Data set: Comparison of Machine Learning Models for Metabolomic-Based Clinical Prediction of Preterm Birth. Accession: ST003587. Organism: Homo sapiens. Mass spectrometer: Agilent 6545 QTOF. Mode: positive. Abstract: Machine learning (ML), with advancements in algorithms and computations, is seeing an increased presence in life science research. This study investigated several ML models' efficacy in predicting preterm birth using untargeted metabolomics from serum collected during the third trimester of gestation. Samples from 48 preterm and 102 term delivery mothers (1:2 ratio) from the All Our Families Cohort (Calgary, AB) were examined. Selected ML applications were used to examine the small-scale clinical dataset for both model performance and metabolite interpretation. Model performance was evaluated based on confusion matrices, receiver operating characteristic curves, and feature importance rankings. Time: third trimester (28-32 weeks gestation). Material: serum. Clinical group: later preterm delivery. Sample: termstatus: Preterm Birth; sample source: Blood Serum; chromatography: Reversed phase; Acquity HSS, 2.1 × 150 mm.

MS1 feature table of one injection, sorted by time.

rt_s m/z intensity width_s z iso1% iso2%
75 214.141 7.3e2 4 - - -
75 179.117 7.1e2 3 - - -
75 288.145 7.0e2 3 - - -
75 171.112 6.9e2 4 - - -
75 181.100 6.7e2 3 - - -
75 290.086 6.3e2 4 - - -
75 372.113 6.3e2 3 - - -
75 251.043 6.3e2 5 - - -
75 168.101 5.9e2 3 - - -
75 310.146 5.7e2 4 - - -
75 144.065 5.4e2 3 - - -
75 381.134 5.4e2 3 - - -
75 224.089 5.3e2 5 - - -
75 228.047 5.2e2 9 - - -
75 319.097 5.1e2 4 - - -
75 277.088 5.1e2 5 - - -
75 245.154 4.9e2 4 - - -
75 235.142 4.8e2 3 - - -
75 147.044 3.4e3 3 - - -
75 89.071 2.8e3 5 - - -
75 166.086 2.6e3 4 1 21 -
75 276.215 2.6e3 4 1 15 -
75 95.049 2.6e3 3 - - -
75 176.091 2.5e3 3 - - -
75 269.087 2.4e3 3 1 29 -
75 138.090 2.4e3 3 - - -
75 160.106 2.3e3 5 - - -
75 215.175 2.3e3 3 - - -
75 204.123 2.2e3 4 - - -
75 232.117 2.2e3 3 - - -
75 298.176 2.2e3 2 - - -
75 173.042 2.1e3 4 - - -
75 318.078 1.8e3 4 - - -
75 158.117 1.7e3 3 - - -
75 139.075 1.6e3 3 - - -
75 128.070 1.6e3 3 - - -
75 116.106 1.4e3 3 - - -
75 284.098 1.4e3 3 1 24 -
75 204.063 1.4e3 3 - - -
75 110.059 1.3e3 5 - - -
75 244.125 1.2e3 3 - - -
75 189.124 1.2e3 2 - - -
75 147.076 1.2e3 3 - - -
75 100.075 1.2e3 4 - - -
75 210.111 1.1e3 4 - - -
75 206.138 1.1e3 3 - - -
75 307.184 1.1e3 2 - - -
75 153.040 1.1e3 4 - - -
75 214.107 1.1e3 4 - - -
75 126.052 1.0e3 7 - - -
75 242.138 9.7e2 3 - - -
75 305.083 9.4e2 3 - - -
75 111.053 9.2e2 5 - - -
75 171.148 9.2e2 4 - - -
75 228.122 8.9e2 4 - - -
75 243.136 8.4e2 4 - - -
75 162.076 8.3e2 3 - - -
75 175.117 8.2e2 4 - - -
75 230.111 8.1e2 3 - - -
75 246.099 7.8e2 5 - - -
75 84.044 7.7e2 3 - - -
75 258.131 7.7e2 4 - - -
75 110.070 7.5e2 5 - - -
75 170.091 7.2e2 3 - - -
75 240.122 7.2e2 4 - - -
75 400.216 7.2e2 2 - - -
75 212.127 7.0e2 3 - - -
75 318.117 6.9e2 3 - - -
75 96.044 6.8e2 4 - - -
75 125.073 6.8e2 3 - - -
75 204.086 6.4e2 4 - - -
75 268.138 6.3e2 2 - - -
75 315.190 6.2e2 3 - - -
75 142.086 6.0e2 4 - - -
75 223.106 5.9e2 3 - - -
75 211.068 5.8e2 6 - - -
75 273.144 5.6e2 3 - - -
75 114.091 5.5e2 4 - - -
75 292.137 5.5e2 3 - - -
75 211.107 5.1e2 3 - - -
75 357.165 4.9e2 2 - - -
75 112.050 4.9e2 2 - - -
75 128.106 4.9e2 3 - - -
75 185.092 4.8e2 3 - - -
75 87.099 3.5e3 4 - - -
75 159.063 3.0e3 7 - - -
75 91.054 2.9e3 4 - - -
75 311.195 2.6e3 4 1 21 -
75 138.052 2.4e3 6 - - -
75 188.091 2.2e3 4 - - -
75 124.086 2.2e3 4 - - -
75 205.067 1.8e3 6 - - -
75 186.148 1.7e3 4 - - -
75 196.096 1.7e3 4 - - -
75 217.097 1.5e3 5 - - -
75 236.999 1.3e3 5 - - -
75 143.117 1.2e3 4 - - -
75 146.117 1.1e3 4 - - -
75 104.070 1.0e3 3 - - -
75 305.120 1.0e3 7 - - -
75 216.123 9.7e2 3 - - -
75 200.126 9.7e2 5 - - -
75 234.133 9.5e2 4 - - -
75 269.184 9.4e2 4 - - -
75 248.112 9.4e2 3 - - -
75 230.138 9.3e2 3 - - -
75 152.107 8.9e2 3 - - -
75 281.184 8.7e2 4 - - -
75 334.092 8.4e2 4 - - -
75 308.132 8.3e2 3 - - -
75 170.117 7.8e2 3 - - -
75 365.140 7.6e2 7 - - -
75 226.068 7.4e2 9 - - -
75 227.102 7.1e2 3 - - -
75 185.041 6.8e2 5 - - -
75 303.030 6.0e2 5 - - -
75 218.137 5.9e2 4 - - -
75 328.221 5.8e2 3 - - -
75 160.061 5.6e2 4 - - -
75 267.169 5.3e2 4 - - -
75 260.043 5.2e2 4 - - -
75 282.094 5.1e2 4 - - -
75 297.178 5.1e2 3 - - -
75 326.242 5.0e2 4 - - -
75 155.081 4.8e2 3 - - -
76 316.135 1.8e3 4 1 19 -
76 242.101 1.3e3 6 - - -
76 225.123 9.3e2 14 - - -
76 240.083 8.9e2 8 - - -
76 327.190 7.9e2 5 - - -
76 273.093 7.8e2 8 - - -
76 164.106 7.1e2 6 - - -
76 250.127 6.7e2 3 - - -
76 219.017 6.5e2 10 - - -
76 124.508 6.3e2 6 - - -
76 247.129 6.0e2 3 - - -
76 216.052 5.8e2 15 - - -
76 261.144 5.3e2 3 - - -
76 323.175 4.8e2 2 - - -
76 261.093 2.9e3 7 1 19 -
76 247.078 1.9e3 7 - - -
76 184.058 1.7e3 6 - - -
76 174.991 1.6e3 6 - - -
76 119.036 1.5e3 6 - - -
76 244.080 1.1e3 7 - - -
76 263.108 8.9e2 5 - - -
76 337.146 7.8e2 6 - - -
76 323.028 6.5e2 6 - - -
76 235.048 5.9e2 6 - - -
76 256.078 5.8e2 6 - - -
76 245.099 3.3e3 8 - - -
76 201.073 1.8e3 8 - - -
76 233.099 1.4e3 7 - - -
76 209.089 1.4e3 6 - - -
76 275.109 1.4e3 6 - - -
76 143.032 1.3e3 8 - - -
76 170.012 8.7e2 7 - - -
76 259.078 6.6e2 9 - - -
76 333.045 5.8e2 5 - - -
76 155.047 5.4e2 5 - - -
77 162.017 7.8e2 7 - - -
77 254.101 5.3e2 7 - - -
77 228.083 1.7e3 8 - - -
77 167.079 9.6e2 9 - - -
77 172.061 9.5e2 7 - - -
77 172.040 8.4e2 7 - - -
77 130.525 6.3e2 6 - - -
77 95.025 4.8e2 6 - - -
77 221.032 3.1e3 7 - - -
77 159.027 2.8e3 8 - - -
77 313.080 1.1e3 13 - - -
77 141.049 5.7e2 5 - - -
77 81.009 5.7e2 11 - - -
78 176.030 8.4e2 8 - - -
78 168.063 1.0e3 7 - - -
78 110.974 4.7e2 9 - - -
78 118.122 1.6e3 6 - - -
78 357.006 6.4e2 5 - - -
78 203.088 5.7e2 8 - - -
79 174.081 2.5e3 7 1 19 -
79 234.999 8.0e2 13 - - -
79 193.974 1.0e3 7 - - -
79 215.088 3.5e3 7 - - -
79 244.993 2.7e3 13 - - -
79 175.059 5.7e2 3 - - -
80 117.054 6.7e2 8 - - -
80 241.068 5.3e2 9 - - -
81 337.040 1.6e3 13 - - -
81 210.073 7.1e2 12 - - -
81 259.024 6.7e2 15 - - -
82 212.089 1.8e3 12 - - -
83 238.013 4.7e2 26 - - -
84 269.053 1.7e3 26 - - -
84 250.104 7.7e2 12 - - -
84 208.058 4.9e2 9 - - -
85 114.025 5.7e2 24 - - -
86 176.066 1.2e3 10 - - -
86 249.028 1.0e3 7 - - -
86 162.998 6.3e2 6 - - -
89 66.004 1.8e3 30 - - -
89 163.018 4.7e2 23 - - -
90 327.094 6.4e2 5 - - -
91 94.504 9.4e2 28 - - -
91 85.498 5.1e2 21 - - -
92 235.048 7.4e2 6 - - -
92 134.117 6.0e2 7 - - -
92 149.019 2.4e3 6 - - -
92 163.047 1.5e3 8 - - -
92 148.096 6.9e2 7 - - -
92 189.007 5.2e2 6 - - -
92 170.012 5.1e2 4 - - -
93 97.969 8.9e2 87 - - -
93 86.060 1.1e3 5 - - -
93 175.047 3.4e3 14 - - -
93 128.070 2.0e3 5 - - -
93 170.078 1.4e3 6 - - -
93 88.932 9.7e2 66 - - -
93 286.044 7.8e2 25 - - -
94 152.031 7.4e2 6 - - -
94 191.971 6.8e2 25 - - -
94 109.076 1.1e3 4 - - -
95 136.075 5.1e2 12 - - -
95 167.079 1.0e3 8 - - -
95 138.053 1.7e3 7 - - -
95 203.088 7.3e2 8 - - -
95 171.073 5.1e2 4 - - -
96 182.985 1.2e3 96 - - -
96 199.057 3.0e3 10 - - -
98 153.065 2.0e3 8 - - -
98 178.010 4.8e2 38 - - -
98 86.517 2.4e3 47 - - -
98 181.026 6.1e2 5 - - -
98 107.966 5.0e2 126 - - -
98 276.143 4.7e2 9 - - -
98 193.997 2.1e3 52 - - -
98 198.989 5.9e2 14 - - -
99 229.086 5.9e2 9 - - -
99 294.153 1.3e3 9 - - -
99 241.068 9.8e2 6 - - -
99 204.123 8.0e2 7 - - -
99 150.052 1.5e3 12 - - -
100 183.062 6.1e2 16 - - -
101 189.073 2.8e3 8 - - -
101 261.093 9.2e2 6 - - -
102 185.078 1.8e3 5 - - -
102 146.117 8.9e2 5 - - -
102 323.064 7.9e2 6 - - -
102 116.012 1.0e3 6 - - -
102 175.060 2.9e3 6 - - -
102 171.062 2.9e3 5 - - -
102 237.034 1.2e3 6 - - -
103 88.076 1.6e3 5 - - -
103 98.025 7.5e2 5 - - -
103 162.036 2.0e3 5 - - -
103 212.089 1.2e3 6 - - -
103 165.063 1.0e3 5 - - -
103 233.099 5.7e2 7 - - -
103 344.132 5.7e2 9 - - -
104 184.058 2.7e3 6 - - -
104 179.079 5.9e2 10 - - -
105 166.048 6.0e2 5 - - -
105 203.138 2.6e3 7 - - -
105 206.042 6.1e2 5 - - -
106 275.109 1.3e3 13 - - -
106 107.541 8.2e2 5 - - -
106 284.111 6.4e2 15 - - -
106 133.051 2.2e3 5 - - -
106 87.028 6.4e2 4 - - -
106 88.509 5.2e2 12 - - -
107 219.053 1.1e3 5 - - -
107 294.093 4.9e2 4 - - -
107 131.001 2.9e3 7 - - -
107 115.075 1.1e3 5 - - -
107 327.095 7.4e2 6 - - -
107 56.964 7.1e2 6 - - -
107 132.043 6.0e2 6 - - -
107 89.059 5.2e2 6 - - -
108 166.017 1.5e3 4 - - -
108 395.058 1.3e3 3 - - -
108 275.047 1.1e3 4 - - -
108 189.050 8.9e2 7 - - -
108 282.190 5.9e2 6 - - -
108 97.065 4.9e2 6 - - -
108 269.029 1.6e3 4 - - -
108 247.048 1.6e3 3 - - -
108 184.027 1.4e3 5 - - -
108 293.146 1.4e3 7 - - -
108 181.989 8.4e2 5 - - -
108 320.025 6.3e2 8 - - -
108 104.025 4.8e2 5 - - -
108 113.963 3.3e3 79 - - -
108 72.937 1.7e3 78 - - -
108 361.077 1.6e3 4 - - -
108 252.038 1.3e3 5 - - -
108 299.107 1.3e3 5 - - -
108 97.991 1.2e3 5 - - -
108 109.023 1.1e3 5 - - -
108 190.045 1.1e3 5 - - -
108 190.107 1.0e3 5 - - -
108 69.033 9.9e2 5 - - -
108 293.053 8.9e2 3 - - -
108 217.038 8.4e2 5 - - -
108 303.035 8.4e2 8 - - -
108 210.988 7.0e2 6 - - -
108 419.118 6.1e2 4 - - -
108 69.515 5.9e2 5 - - -
109 168.122 8.0e2 7 - - -
109 281.053 5.8e2 6 - - -
109 241.026 4.9e2 4 - - -
109 339.094 4.8e2 4 - - -
109 141.049 1.0e3 6 - - -
109 143.001 5.8e2 6 - - -
110 201.073 1.8e3 6 - - -
110 169.056 5.3e2 4 - - -
110 303.104 5.8e2 21 - - -
111 176.127 1.7e3 7 - - -
111 255.083 1.0e3 6 - - -
113 103.086 9.7e2 4 - - -
113 167.013 4.7e2 22 - - -
113 223.105 3.4e3 9 1 11 -
113 125.068 1.1e3 5 - - -
113 170.080 5.0e2 6 - - -
113 152.068 2.1e3 7 - - -
114 235.034 3.1e3 5 - - -
114 210.073 1.3e3 7 - - -
114 196.094 6.4e2 7 - - -
114 157.046 1.3e3 6 - - -
114 154.084 6.1e2 6 - - -
115 137.998 2.1e3 5 - - -
115 202.038 6.4e2 9 - - -
115 124.544 6.4e2 11 - - -
115 202.107 5.2e2 7 - - -
115 168.063 1.6e3 6 - - -
115 90.091 1.5e3 11 - - -
116 68.993 3.4e3 144 - - -
116 171.020 2.7e3 5 - - -
116 149.037 4.9e2 4 - - -
117 184.094 1.0e3 6 - - -
117 273.093 9.4e2 10 - - -
117 167.056 7.7e2 6 - - -
117 99.033 7.6e2 9 - - -
117 223.082 6.6e2 6 - - -
117 184.058 1.4e3 5 - - -
118 294.153 2.3e3 5 1 17 -
118 138.053 5.7e2 6 - - -
118 226.038 5.1e2 6 - - -
118 242.010 5.7e2 5 - - -
118 114.025 5.5e2 7 - - -
119 166.039 1.4e3 4 - - -
119 277.059 1.4e3 5 - - -
119 231.017 1.3e3 6 - - -
119 217.038 9.0e2 5 - - -
119 245.062 6.4e2 7 - - -
119 331.068 6.3e2 3 - - -
119 181.057 5.6e2 6 - - -
119 172.133 5.3e2 7 - - -
119 359.067 1.1e3 4 - - -
119 289.124 9.4e2 13 - - -
119 315.040 7.3e2 4 - - -
119 219.017 4.9e2 8 - - -
119 139.033 3.5e3 5 - - -
119 113.523 3.2e3 6 - - -
119 100.075 1.8e3 10 - - -
119 124.990 1.7e3 6 - - -
119 93.010 1.1e3 6 - - -
119 239.077 1.0e3 7 - - -
120 204.123 1.9e3 6 - - -
120 139.006 5.8e2 7 - - -
120 181.133 4.7e2 5 - - -
120 182.079 1.1e3 7 - - -
120 185.012 8.5e2 6 - - -
120 162.058 7.1e2 6 - - -
120 240.083 5.6e2 12 - - -
120 145.034 8.3e2 11 - - -
120 151.036 4.8e2 7 - - -
121 247.072 4.9e2 7 - - -
121 253.117 6.1e2 6 - - -
121 162.998 4.7e2 9 - - -
122 321.141 6.6e2 8 - - -
122 183.062 1.3e3 6 - - -
122 275.109 8.2e2 7 - - -
122 195.063 8.9e2 6 - - -
123 167.003 5.5e2 2 - - -
124 122.964 9.5e2 140 - - -
124 234.133 2.7e3 14 - - -
125 262.127 1.2e3 8 - - -
126 144.047 5.2e2 5 - - -
126 122.096 7.0e2 11 - - -
126 159.065 6.1e2 6 - - -
126 316.135 9.1e2 5 - - -
126 88.076 8.3e2 7 - - -
126 246.133 4.8e2 10 - - -
127 276.143 5.0e2 5 - - -
128 198.073 2.1e3 7 - - -
128 215.088 1.2e3 18 - - -
128 180.062 5.2e2 15 - - -
128 242.099 5.1e2 9 - - -
128 157.084 2.1e3 9 - - -
130 187.093 1.1e3 5 - - -
130 156.026 8.5e2 5 - - -
